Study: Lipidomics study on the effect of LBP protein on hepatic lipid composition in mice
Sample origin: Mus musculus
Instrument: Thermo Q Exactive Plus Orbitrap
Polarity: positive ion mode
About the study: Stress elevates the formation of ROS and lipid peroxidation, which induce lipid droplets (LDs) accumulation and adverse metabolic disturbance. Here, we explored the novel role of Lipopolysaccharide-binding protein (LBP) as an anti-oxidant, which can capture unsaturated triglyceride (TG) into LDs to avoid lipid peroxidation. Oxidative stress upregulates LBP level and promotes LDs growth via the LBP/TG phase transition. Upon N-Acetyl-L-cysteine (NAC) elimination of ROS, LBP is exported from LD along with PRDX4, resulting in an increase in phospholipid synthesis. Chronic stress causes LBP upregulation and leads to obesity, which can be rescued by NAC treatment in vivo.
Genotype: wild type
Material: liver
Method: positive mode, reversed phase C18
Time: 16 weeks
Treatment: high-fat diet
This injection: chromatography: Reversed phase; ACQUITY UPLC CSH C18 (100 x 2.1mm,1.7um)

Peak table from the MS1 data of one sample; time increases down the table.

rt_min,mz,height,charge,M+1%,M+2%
0.22,379.0156,1.9e5,-,-,-
0.22,513.8451,1.1e5,-,-,-
0.40,758.5740,1.9e5,-,-,-
0.66,852.8055,1.7e5,1,50,-
0.66,880.8366,1.1e5,1,56,-
0.66,874.7892,1.0e5,1,68,-
0.66,824.7753,9.4e4,1,66,-
0.66,857.7612,8.9e4,-,-,-
0.66,877.8089,8.6e4,1,86,-
0.66,881.7609,7.8e4,-,-,-
0.73,228.1062,1.3e5,-,-,-
0.82,902.8203,7.6e4,-,-,-
0.89,239.2258,1.5e6,-,-,-
0.89,550.2366,1.4e6,-,-,-
0.89,869.2775,1.3e6,1,34,-
0.89,427.0779,3.7e5,-,-,-
0.89,712.2908,3.2e5,-,-,-
0.89,613.2847,2.4e5,-,-,-
0.91,795.2423,1.7e6,1,31,-
0.91,707.2251,1.5e6,1,29,-
0.91,431.1426,1.3e6,-,-,-
0.91,362.0872,1.1e6,-,-,-
0.91,247.0588,9.5e5,-,-,-
0.91,453.1246,9.1e5,-,-,-
0.91,612.1840,9.0e5,-,-,-
0.91,755.2087,8.5e5,-,-,-
0.91,792.2471,6.0e5,-,-,-
0.91,1047.3056,5.4e5,-,-,-
0.91,314.1468,4.5e5,-,-,-
0.91,647.2209,4.5e5,-,-,-
0.91,814.2291,3.8e5,-,-,-
0.93,504.1945,1.5e6,1,28,-
0.93,468.1403,1.4e6,-,-,-
0.93,705.1881,1.4e6,1,49,23
0.93,450.1293,1.3e6,-,-,-
0.93,505.1782,1.3e6,-,-,-
0.93,667.2315,1.0e6,1,27,-
0.93,223.1185,1.0e6,-,-,-
0.93,384.1529,1.0e6,-,-,-
0.93,652.1761,9.2e5,-,-,-
0.93,370.2099,7.1e5,-,-,-
0.93,277.0905,6.7e5,-,-,-
0.93,537.1706,6.4e5,-,-,-
0.93,274.0908,6.0e5,-,-,-
0.93,406.1336,5.9e5,-,-,-
0.93,594.2267,5.6e5,-,-,-
0.93,422.1074,5.5e5,-,-,-
0.93,262.1295,4.8e5,-,-,-
0.93,649.2218,4.7e5,-,-,-
0.93,294.1556,4.5e5,-,-,-
0.93,304.1626,4.2e5,-,-,-
0.93,260.1500,4.2e5,-,-,-
0.93,232.1183,4.2e5,-,-,-
0.93,300.1458,4.1e5,-,-,-
0.93,902.2057,3.9e5,-,-,-
0.93,622.2589,3.8e5,-,-,-
0.93,240.0546,3.6e5,-,-,-
0.93,288.0760,3.4e5,-,-,-
0.93,593.1557,3.1e5,-,-,-
0.93,241.0804,2.9e5,-,-,-
0.93,723.1995,2.9e5,-,-,-
0.93,252.1090,2.8e5,-,-,-
0.93,236.1688,2.3e5,-,-,-
0.95,380.0973,1.4e6,-,-,-
0.95,480.2800,1.3e6,1,29,-
0.95,690.1328,1.3e6,1,26,-
0.95,310.1769,1.2e6,-,-,-
0.95,501.1459,1.1e6,-,-,-
0.95,229.1556,1.1e6,-,-,-
0.95,516.3007,1.1e6,1,26,-
0.95,233.0642,8.9e5,-,-,-
0.95,332.1717,8.1e5,-,-,-
0.95,811.2157,8.0e5,-,-,-
0.95,282.1205,7.6e5,-,-,-
0.95,512.1048,7.4e5,-,-,-
0.95,213.1242,7.4e5,-,-,-
0.95,210.1345,7.2e5,-,-,-
0.95,302.1609,5.7e5,-,-,-
0.95,204.1239,5.4e5,-,-,-
0.95,264.1451,5.4e5,-,-,-
0.95,350.0863,5.3e5,-,-,-
0.95,270.0652,5.2e5,-,-,-
0.95,284.1007,4.9e5,-,-,-
0.95,263.0747,4.8e5,-,-,-
0.95,314.1607,4.5e5,-,-,-
0.95,523.0503,4.4e5,-,-,-
0.95,641.3170,4.3e5,-,-,-
0.95,407.2303,4.3e5,-,-,-
0.95,249.0382,4.2e5,-,-,-
0.95,773.0800,4.2e5,-,-,-
0.95,262.0921,4.1e5,-,-,-
0.95,204.0876,4.1e5,-,-,-
0.95,316.1767,4.0e5,-,-,-
0.95,468.2475,3.8e5,-,-,-
0.95,740.1527,3.6e5,-,-,-
0.95,246.1347,3.5e5,-,-,-
0.95,344.2294,3.4e5,-,-,-
0.95,261.0496,3.3e5,-,-,-
0.95,298.1174,3.2e5,-,-,-
0.95,357.2141,3.2e5,-,-,-
0.95,255.0984,3.2e5,-,-,-
0.95,815.1426,2.9e5,-,-,-
0.95,287.0396,2.9e5,-,-,-
0.95,664.3132,2.7e5,-,-,-
0.95,312.1313,2.4e5,-,-,-
0.95,361.1020,2.4e5,-,-,-
0.95,254.1618,2.2e5,-,-,-
0.95,283.0533,2.0e5,-,-,-
0.96,668.1500,1.5e6,-,-,-
0.96,443.0841,1.5e6,-,-,-
0.96,290.1609,1.4e6,-,-,-
0.96,322.0561,1.4e6,-,-,-
0.96,359.1480,1.2e6,-,-,-
0.96,289.0345,1.0e6,-,-,-
0.96,498.2907,9.6e5,1,33,-
0.96,226.0850,9.3e5,-,-,-
0.96,278.0661,9.1e5,-,-,-
0.96,266.0760,8.9e5,-,-,-
0.96,210.1108,8.4e5,-,-,-
0.96,462.2691,6.6e5,-,-,-
0.96,218.1397,6.5e5,-,-,-
0.96,266.0436,6.4e5,-,-,-
0.96,674.1578,6.4e5,-,-,-
0.96,554.2575,6.2e5,-,-,-
0.96,301.5434,6.1e5,-,-,-
0.96,636.2743,6.1e5,1,36,-
0.96,397.2112,5.9e5,-,-,-
0.96,278.1610,5.8e5,-,-,-
0.96,205.0692,5.6e5,-,-,-
0.96,490.1227,5.6e5,-,-,-
0.96,640.3132,5.3e5,-,-,-
0.96,347.0862,5.3e5,-,-,-
0.96,706.1061,5.0e5,-,-,-
0.96,263.1111,4.8e5,-,-,-
0.96,251.0374,4.7e5,-,-,-
0.96,288.1815,4.6e5,-,-,-
0.96,885.2519,4.5e5,-,-,-
0.96,220.1190,4.2e5,-,-,-
0.96,439.0399,4.2e5,-,-,-
0.96,285.0840,4.1e5,-,-,-
0.96,435.9917,4.1e5,-,-,-
0.96,320.0755,4.0e5,-,-,-
0.96,279.0487,4.0e5,-,-,-
0.96,601.0929,3.9e5,-,-,-
0.96,388.2557,3.3e5,-,-,-
0.96,340.2608,3.1e5,-,-,-
0.96,351.0704,2.9e5,-,-,-
0.96,497.2382,2.9e5,-,-,-
0.96,334.1871,2.6e5,-,-,-
0.96,340.1770,2.3e5,-,-,-
0.98,528.0784,1.6e6,-,-,-
0.98,203.0535,1.4e6,-,-,-
0.98,257.1482,1.2e6,-,-,-
0.98,348.9317,1.1e6,-,-,-
0.98,268.0528,7.3e5,-,-,-
0.98,296.1956,7.3e5,-,-,-
0.98,290.0647,6.6e5,-,-,-
0.98,329.1947,6.1e5,-,-,-
0.98,552.3429,5.1e5,-,-,-
0.98,221.1869,5.0e5,-,-,-
0.98,325.2497,4.6e5,-,-,-
0.98,270.1224,3.8e5,-,-,-
0.98,592.1873,3.6e5,-,-,-
0.98,365.1208,3.6e5,-,-,-
0.98,235.0797,3.5e5,-,-,-
0.98,633.3277,3.0e5,-,-,-
0.98,246.1710,2.8e5,-,-,-
0.98,453.3452,2.2e5,-,-,-
0.98,433.0948,2.1e5,-,-,-
1.01,443.0648,1.6e6,-,-,-
1.01,312.1694,1.3e6,-,-,-
1.01,544.0521,8.6e5,-,-,-
1.01,221.0196,7.9e5,-,-,-
1.01,381.2162,7.6e5,-,-,-
1.01,608.4071,7.3e5,-,-,-
1.01,608.3224,5.8e5,-,-,-
1.01,225.9944,4.6e5,-,-,-
1.01,332.9575,4.2e5,-,-,-
1.01,517.3343,4.2e5,-,-,-
1.01,363.2057,4.0e5,-,-,-
1.01,632.3228,3.9e5,-,-,-
1.01,237.1707,3.8e5,-,-,-
1.01,538.2835,3.7e5,-,-,-
1.01,254.1739,3.6e5,-,-,-
1.01,205.0981,3.6e5,-,-,-
1.01,366.9034,3.6e5,-,-,-
1.01,323.0902,3.5e5,-,-,-
1.01,293.0645,3.3e5,-,-,-
1.01,203.9326,2.8e5,-,-,-
1.01,262.2387,2.7e5,-,-,-
1.01,223.1550,2.6e5,-,-,-
1.01,227.1764,2.4e5,-,-,-
1.03,321.0595,1.5e6,-,-,-
1.03,459.0386,1.5e6,-,-,-
1.03,200.0693,1.0e6,-,-,-
1.03,364.9059,8.9e5,3,37,-
1.03,423.0916,8.1e5,-,-,-
1.03,270.1475,7.9e5,-,-,-
1.03,212.9585,7.3e5,-,-,-
1.03,500.3062,6.8e5,1,29,-
